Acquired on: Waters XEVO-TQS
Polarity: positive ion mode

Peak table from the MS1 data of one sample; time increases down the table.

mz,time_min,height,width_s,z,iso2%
185.045,8.48,1.5e7,106,-,-
185.235,8.48,1.2e7,90,-,-
186.753,8.48,9.6e6,7,-,-
180.870,8.48,9.6e6,15,-,-
138.617,8.48,8.9e6,72,-,-
143.108,8.48,8.9e6,21,-,-
141.337,8.48,8.6e6,17,-,-
126.220,8.48,8.5e6,75,-,-
199.277,8.48,8.3e6,8,-,-
98.009,8.48,7.7e6,9,-,-
110.849,8.50,6.8e7,122,-,-
56.199,8.50,5.5e7,94,-,-
110.596,8.50,5.3e7,113,-,-
55.630,8.50,4.1e7,99,-,-
102.184,8.50,2.8e7,92,-,-
141.843,8.50,2.0e7,106,-,-
198.454,8.50,8.9e6,17,-,-
123.816,8.50,8.6e6,11,-,-
201.048,8.50,7.6e6,15,-,-
110.976,8.52,6.9e7,111,-,-
111.292,8.52,5.1e7,117,-,-
56.262,8.52,4.7e7,95,-,-
56.325,8.52,3.3e7,87,-,-
111.419,8.52,2.9e7,98,-,-
185.171,8.52,1.4e7,92,-,-
112.178,8.54,3.4e7,99,-,-
102.373,8.54,1.6e7,73,-,-
109.900,8.54,1.5e7,88,-,-
198.581,8.54,1.2e7,81,-,-
125.903,8.54,1.2e7,86,-,-
81.816,8.54,1.1e7,69,-,-
146.397,8.54,1.1e7,35,-,-
186.879,8.54,8.6e6,16,-,-
124.006,8.54,7.3e6,8,-,-
326.921,8.56,3.2e7,3,-,-
326.731,8.56,3.1e7,3,-,-
326.794,8.56,3.1e7,3,-,-
326.858,8.56,3.0e7,3,-,-
326.541,8.56,2.5e7,4,-,-
326.605,8.56,2.5e7,3,-,-
326.478,8.56,2.3e7,4,-,-
81.373,8.56,1.8e7,76,-,-
125.967,8.56,1.2e7,78,-,-
112.494,8.56,1.0e7,42,-,-
144.120,8.56,9.5e6,10,-,-
142.286,8.56,9.1e6,80,-,-
267.021,8.57,6.7e7,3,-,-
266.768,8.57,6.5e7,3,-,-
266.894,8.57,6.1e7,3,-,-
56.136,8.57,6.0e7,98,-,-
267.084,8.57,5.8e7,3,-,-
267.210,8.57,5.8e7,3,-,-
266.704,8.57,5.6e7,3,-,-
267.274,8.57,5.1e7,3,-,-
55.693,8.57,5.1e7,91,-,-
99.021,8.57,3.6e7,7,-,-
326.415,8.57,2.2e7,4,-,-
81.184,8.57,1.7e7,70,-,-
200.795,8.57,8.0e6,23,-,-
140.452,8.57,7.9e6,14,-,-
256.774,8.57,7.3e6,11,-,-
200.858,8.57,7.2e6,12,-,-
55.883,8.59,5.7e7,103,-,-
139.946,8.59,4.7e7,121,-,-
140.199,8.59,3.7e7,115,-,-
101.551,8.59,2.0e7,67,-,-
81.626,8.59,1.7e7,68,-,-
81.753,8.59,1.6e7,58,-,-
140.831,8.59,1.0e7,74,-,-
140.641,8.59,1.0e7,86,-,-
111.039,8.61,6.8e7,128,-,-
111.166,8.61,6.5e7,126,-,-
111.229,8.61,6.0e7,125,-,-
111.861,8.61,3.3e7,102,-,-
111.608,8.61,3.0e7,95,-,-
111.988,8.61,3.0e7,95,-,-
112.241,8.61,2.8e7,93,-,-
140.262,8.61,2.6e7,105,-,-
111.482,8.61,2.6e7,95,-,-
248.930,8.61,2.2e7,3,-,-
248.677,8.61,2.2e7,4,-,-
249.183,8.61,2.2e7,4,-,-
112.304,8.61,2.1e7,90,-,-
249.310,8.61,1.8e7,4,-,-
184.729,8.61,1.7e7,104,-,-
140.325,8.61,1.6e7,82,-,-
112.557,8.61,1.1e7,66,-,-
112.684,8.61,9.8e6,67,-,-
112.937,8.61,7.7e6,8,-,-
139.187,8.61,7.0e6,8,-,-
199.024,8.63,1.5e7,85,-,-
147.156,8.63,1.3e7,71,-,-
55.440,8.63,1.2e7,28,-,-
184.412,8.63,1.0e7,88,-,-
55.819,8.65,5.8e7,97,-,-
55.566,8.65,3.7e7,82,-,-
368.731,8.65,1.5e7,17,-,-
147.093,8.65,1.5e7,68,-,-
110.723,8.66,5.9e7,125,-,-
55.756,8.66,5.2e7,99,-,-
